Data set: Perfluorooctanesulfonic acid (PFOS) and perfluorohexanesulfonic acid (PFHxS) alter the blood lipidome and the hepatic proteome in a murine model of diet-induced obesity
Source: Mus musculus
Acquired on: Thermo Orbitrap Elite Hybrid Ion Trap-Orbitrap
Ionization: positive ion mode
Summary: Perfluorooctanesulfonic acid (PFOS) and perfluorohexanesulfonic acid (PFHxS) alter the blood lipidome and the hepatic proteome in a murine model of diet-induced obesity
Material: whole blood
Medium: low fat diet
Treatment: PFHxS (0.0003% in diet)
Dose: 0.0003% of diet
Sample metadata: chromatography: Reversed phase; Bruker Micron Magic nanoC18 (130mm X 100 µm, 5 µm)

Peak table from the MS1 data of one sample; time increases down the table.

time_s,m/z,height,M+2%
2316,757.555,9.2e2,-
2316,423.148,7.9e2,-
2319,502.328,6.2e3,-
2319,355.528,9.6e2,-
2319,812.671,8.4e2,-
2320,391.152,3.9e3,-
2320,547.057,2.6e3,-
2320,542.320,2.1e3,-
2320,768.153,1.3e3,-
2320,355.494,1.2e3,-
2320,566.052,1.2e3,-
2320,783.165,9.9e2,-
2320,397.060,9.9e2,-
2320,485.360,9.6e2,-
2320,822.563,8.5e2,-
2322,526.291,2.7e3,-
2322,400.005,1.0e3,-
2322,587.326,9.4e2,-
2325,776.230,2.0e3,-
2325,503.332,1.9e3,-
2325,413.266,1.1e3,-
2325,731.454,1.1e3,-
2326,577.124,3.8e3,-
2326,369.122,3.5e3,-
2326,766.155,3.4e3,-
2326,620.097,1.4e3,-
2326,383.063,1.0e3,-
2326,557.171,9.7e2,-
2326,858.582,9.1e2,-
2326,786.520,8.1e2,-
2331,353.344,3.2e3,-
2331,413.058,2.8e3,-
2331,433.089,2.5e3,-
2331,456.121,1.3e3,-
2331,778.229,1.1e3,-
2331,389.305,1.0e3,-
2331,610.986,8.6e2,-
2331,753.498,8.1e2,-
2332,777.231,1.3e3,-
2332,354.709,1.3e3,-
2332,441.240,1.1e3,-
2332,659.397,8.3e2,-
2336,502.292,6.0e3,-
2336,484.282,3.0e3,-
2336,463.222,1.2e3,-
2336,567.324,8.6e2,-
2338,354.650,8.9e2,-
2340,397.042,7.6e3,-
2340,651.143,2.0e3,-
2340,710.166,1.5e3,-
2340,533.115,7.5e2,-
2340,681.134,7.3e2,-
2341,361.031,1.3e3,-
2341,354.610,1.2e3,-
2341,435.211,1.1e3,-
2341,927.267,1.0e3,-
2341,354.800,8.4e2,-
2343,566.320,2.5e3,-
2343,720.589,2.2e3,-
2343,419.038,1.5e3,-
2343,668.176,1.5e3,-
2343,507.247,1.0e3,-
2343,355.434,9.9e2,-
2343,914.194,9.5e2,-
2345,503.071,1.1e3,-
2345,713.090,9.6e2,-
2345,835.219,8.1e2,-
2345,427.089,7.5e2,-
2346,526.328,1.0e4,-
2346,619.134,8.7e2,-
2346,504.344,8.6e2,-
2348,788.611,4.0e3,-
2351,599.114,6.2e3,-
2351,355.470,1.2e3,-
2351,501.107,9.3e2,-
2351,691.459,9.3e2,-
2351,492.035,7.8e2,-
2354,365.135,5.2e3,-
2354,489.338,1.7e3,-
2354,669.417,1.6e3,-
2354,355.500,1.1e3,-
2354,603.408,1.0e3,-
2354,354.656,9.9e2,-
2354,838.558,8.8e2,-
2354,421.992,8.6e2,-
2354,640.071,8.1e2,-
2358,581.364,5.0e3,-
2358,445.313,4.8e3,-
2358,625.390,3.5e3,-
2358,490.107,1.0e3,-
2358,361.031,9.7e2,-
2362,537.338,7.0e3,-
2362,401.288,6.7e3,-
2362,357.260,5.0e3,-
2362,354.663,1.4e3,-
2362,383.128,1.3e3,-
2362,569.342,8.6e2,-
2362,1001.287,7.5e2,-
2362,427.304,7.4e2,-
2365,493.313,6.8e3,-
2365,354.747,1.1e3,-
2365,355.420,1.0e3,-
2365,596.136,1.0e3,-
2365,548.095,8.2e2,-
2366,405.262,5.6e3,-
2366,449.287,5.4e3,-
2366,355.333,1.7e3,-
2366,354.617,1.2e3,-
2366,355.520,1.2e3,-
2366,354.787,8.9e2,-
2366,726.163,7.3e2,-
2368,415.087,1.1e4,-
2368,741.194,6.4e3,45
2368,361.234,3.1e3,-
2368,402.988,2.4e3,-
2368,517.371,1.0e3,-
2368,681.134,8.8e2,-
2371,396.068,1.9e3,-
2371,355.425,1.3e3,-
2371,355.355,1.1e3,-
2371,523.115,1.1e3,-
2371,390.277,1.0e3,-
2371,354.703,9.6e2,-
2371,354.782,9.1e2,-
2371,727.142,8.0e2,-
2372,383.204,1.2e4,-
2372,788.612,3.9e3,-
2372,721.592,9.8e2,-
2372,354.753,9.4e2,-
2377,531.117,4.1e3,-
2377,354.711,1.3e3,-
2377,427.362,1.2e3,-
2377,355.397,1.1e3,-
2377,513.106,1.0e3,-
2377,557.171,9.9e2,-
2377,623.092,9.3e2,-
2377,354.580,7.4e2,-
2377,705.580,7.0e2,-
2379,453.140,9.6e3,16
2379,630.191,6.6e3,-
2379,547.094,1.8e3,-
2379,639.071,1.5e3,-
2379,565.105,1.3e3,-
2379,401.346,1.2e3,-
2379,611.167,1.0e3,-
2379,369.989,1.0e3,-
2379,399.076,9.9e2,-
2379,725.163,9.6e2,-
2379,575.105,9.1e2,-
2379,483.151,8.7e2,-
2382,637.107,3.5e3,31
2382,767.152,2.7e3,-
2382,605.135,2.6e3,-
2382,354.732,1.7e3,-
2382,355.404,1.4e3,-
2382,355.431,1.3e3,-
2382,772.620,8.5e2,-
2382,425.110,8.4e2,-
2382,915.192,7.9e2,-
2382,1220.344,7.3e2,-
2382,1146.326,7.1e2,-
2385,765.154,5.1e3,-
2385,426.358,4.4e3,-
2385,619.438,1.5e3,-
2385,713.106,1.5e3,-
2385,652.144,1.4e3,-
2385,354.623,1.4e3,-
2385,530.138,1.0e3,-
2385,420.031,9.1e2,-
2385,354.557,8.9e2,-
2386,471.096,3.9e3,22
2386,763.431,1.0e3,-
2386,435.344,8.1e2,-
2386,399.272,7.6e2,-
2386,444.337,7.2e2,-
2388,400.343,4.7e3,-
2388,531.385,1.8e3,-
2388,473.057,1.1e3,-
2388,948.220,6.4e2,-
2391,675.378,2.0e3,-
2391,719.405,1.5e3,-
2391,354.671,1.3e3,-
2391,355.580,1.1e3,-
2391,355.600,8.9e2,-
2392,386.162,2.9e3,-
2392,443.334,2.9e3,-
2392,857.546,1.3e3,-
2392,355.440,1.3e3,-
2392,402.358,1.3e3,-
2392,783.185,1.2e3,-
2392,879.527,1.1e3,-
2392,874.573,1.1e3,-
2392,663.464,9.8e2,-
2393,417.040,5.4e3,-
2393,353.344,2.8e3,-
2393,631.352,2.2e3,-
2393,487.360,2.1e3,-
2393,587.326,1.3e3,-
2393,355.370,1.0e3,-
2393,355.350,8.3e2,-
2395,813.519,1.9e3,-
2395,830.546,1.8e3,-
2395,355.339,1.8e3,-
2395,354.722,1.6e3,-
2395,355.512,1.4e3,-
2395,742.493,1.4e3,-
2395,355.488,9.6e2,-
2395,361.067,7.1e2,-
2397,769.493,2.7e3,-
2397,791.475,2.6e3,-
2397,725.466,2.4e3,-
2397,835.501,2.2e3,-
2397,786.521,1.3e3,-
2397,355.540,1.1e3,-
2397,356.335,8.0e2,-
2397,778.230,8.0e2,-
2397,383.331,6.4e2,-
2400,593.156,1.3e4,29
2400,747.449,3.7e3,-
2400,703.422,3.6e3,-
2400,649.123,1.0e3,-
2400,698.467,9.0e2,-
2403,659.396,3.3e3,-
2403,681.440,2.1e3,-
2403,355.462,1.5e3,-
2403,615.370,1.4e3,-
2403,637.415,1.0e3,-
2405,354.643,1.8e3,-
2405,355.495,1.8e3,-
2405,354.595,1.3e3,-
2405,355.500,1.3e3,-
2405,355.593,1.1e3,-
2408,521.117,4.7e3,-
2408,354.795,1.5e3,-
2408,497.166,7.0e2,-
2408,435.344,6.8e2,-
2412,707.454,2.5e3,-
2412,434.085,1.9e3,-
2412,355.359,1.5e3,-
2412,751.480,1.3e3,-
2412,354.725,1.1e3,-
2412,354.769,1.0e3,-
2412,354.527,8.1e2,-
2412,367.245,8.0e2,-
2413,355.533,2.1e3,-
2413,354.689,1.3e3,-
2413,517.371,8.1e2,-
2414,663.428,2.3e3,-
2414,354.658,1.5e3,-
2414,355.455,1.4e3,-
2414,355.565,1.3e3,-
2417,637.145,5.7e3,-
2417,619.401,2.5e3,-
2417,503.332,1.2e3,-
2417,355.634,9.4e2,-
2417,859.203,7.6e2,-
2417,354.511,6.3e2,-
2419,389.112,3.9e3,24
2419,575.375,2.3e3,-
2419,355.664,8.5e2,-
2419,771.486,7.2e2,-
2419,1001.287,6.7e2,-
2422,531.349,1.8e3,-
2422,1148.326,7.2e2,-
2424,355.467,1.8e3,-
2424,487.323,1.8e3,-
2424,727.459,1.3e3,-
2424,521.307,7.7e2,-
2424,706.537,7.6e2,-
2424,661.451,6.4e2,-
2427,639.406,3.1e3,-
2427,399.272,2.1e3,-
2427,443.298,2.0e3,-
2427,683.433,1.8e3,-
2427,355.522,1.5e3,-
2427,503.354,1.2e3,-
2427,433.256,1.1e3,-
2427,634.452,1.0e3,-
2427,477.282,8.4e2,-
2427,355.640,7.0e2,-
2427,356.499,6.4e2,-
2430,551.354,4.9e3,-
2430,595.380,4.2e3,-
2430,459.329,3.2e3,-
2430,355.485,1.4e3,-
2430,355.397,1.3e3,-
2430,355.343,1.2e3,-
2430,573.399,1.0e3,-
2430,590.426,8.7e2,-
2430,546.399,7.8e2,-
2432,415.304,5.5e3,-
2434,371.277,6.8e3,-
2434,507.328,5.8e3,-
2434,355.454,2.3e3,-
2434,354.607,2.0e3,-
2434,354.622,1.6e3,-
2434,354.629,1.4e3,-
2434,355.477,1.2e3,-
2434,355.587,1.0e3,-
2434,441.321,9.1e2,-
2434,529.372,8.4e2,-
2434,355.654,7.7e2,-
2434,355.627,7.1e2,-
2434,355.741,6.7e2,-
2435,354.711,1.9e3,-
2435,355.806,8.2e2,-
2435,356.801,6.8e2,-
2437,419.277,8.5e3,-
2437,463.303,7.0e3,-
2437,355.826,7.0e2,-
2437,485.346,6.6e2,-
2437,356.564,6.5e2,-
2437,523.132,6.5e2,-
2439,425.215,4.8e3,-
2439,375.250,2.7e3,-
2439,354.554,7.5e2,-
2440,373.103,1.1e4,-
2440,354.639,1.5e3,-
2440,354.541,1.1e3,-
2440,355.692,7.5e2,-
2442,355.508,2.1e3,-
2442,354.633,1.8e3,-
2442,355.573,1.2e3,-
2442,355.619,8.5e2,-
2442,355.642,7.3e2,-
2447,355.597,1.2e3,-
2447,354.697,1.1e3,-
2447,355.541,9.3e2,-
2450,354.690,1.2e3,-
2450,354.589,1.2e3,-
2450,354.745,6.8e2,-
2450,354.477,6.6e2,-
2450,395.063,6.4e2,-
2450,384.988,6.3e2,-
2451,353.268,3.3e3,-
2454,383.141,9.8e3,-
2454,354.678,1.3e3,-
2454,356.380,6.5e2,-
2458,385.293,5.0e3,-
2458,354.736,1.3e3,-
2460,355.567,1.6e3,-
2460,780.553,7.8e2,-
2460,425.288,7.6e2,-
2464,354.740,2.1e3,-
2468,855.205,1.3e4,-
2468,850.250,1.2e4,53
2468,375.095,1.2e4,-
2468,1072.306,1.2e4,75
2468,443.334,1.1e4,-
2468,856.205,1.1e4,35
2468,760.199,1.1e4,33
2468,1077.261,1.1e4,72
2468,360.062,1.0e4,-
2468,1022.238,1.0e4,-
2468,709.147,1.0e4,40
2468,784.584,1.0e4,-
2468,703.573,1.0e4,-
2468,783.165,9.7e3,43
2468,948.218,9.7e3,34
2468,782.568,9.5e3,-
2468,1021.237,9.3e3,-
2468,561.110,9.2e3,29
2468,399.308,9.0e3,-
2468,947.218,8.9e3,-
2468,544.339,8.5e3,-
2468,653.123,8.3e3,32
2468,382.045,8.1e3,-
2468,447.100,8.1e3,18
2468,577.517,8.0e3,-
2468,1043.263,7.7e3,-
2468,924.268,7.7e3,50
2468,461.951,7.4e3,-
2468,369.122,7.3e3,-
2468,758.568,7.3e3,-
2468,570.546,7.3e3,-
2468,449.113,6.9e3,-
2468,718.573,6.8e3,-
2468,507.101,6.7e3,-
2468,908.237,6.6e3,51
2468,1003.243,6.5e3,70
2468,929.224,6.4e3,63
2468,374.079,6.3e3,-
2468,531.385,6.2e3,-
2468,487.360,5.9e3,-
2468,747.608,5.9e3,-
2468,810.599,5.8e3,-
2468,998.287,5.7e3,69
2468,725.162,5.7e3,-
2468,697.058,5.6e3,56
2468,765.155,5.5e3,-
2468,781.186,5.3e3,-
2468,772.584,5.3e3,-
2468,726.163,5.2e3,-
2468,711.126,5.0e3,-
2468,711.110,4.9e3,-
2468,375.077,4.7e3,-
2468,363.022,4.7e3,-
2468,732.553,4.7e3,-
2468,806.568,4.4e3,-
2468,603.533,4.2e3,-
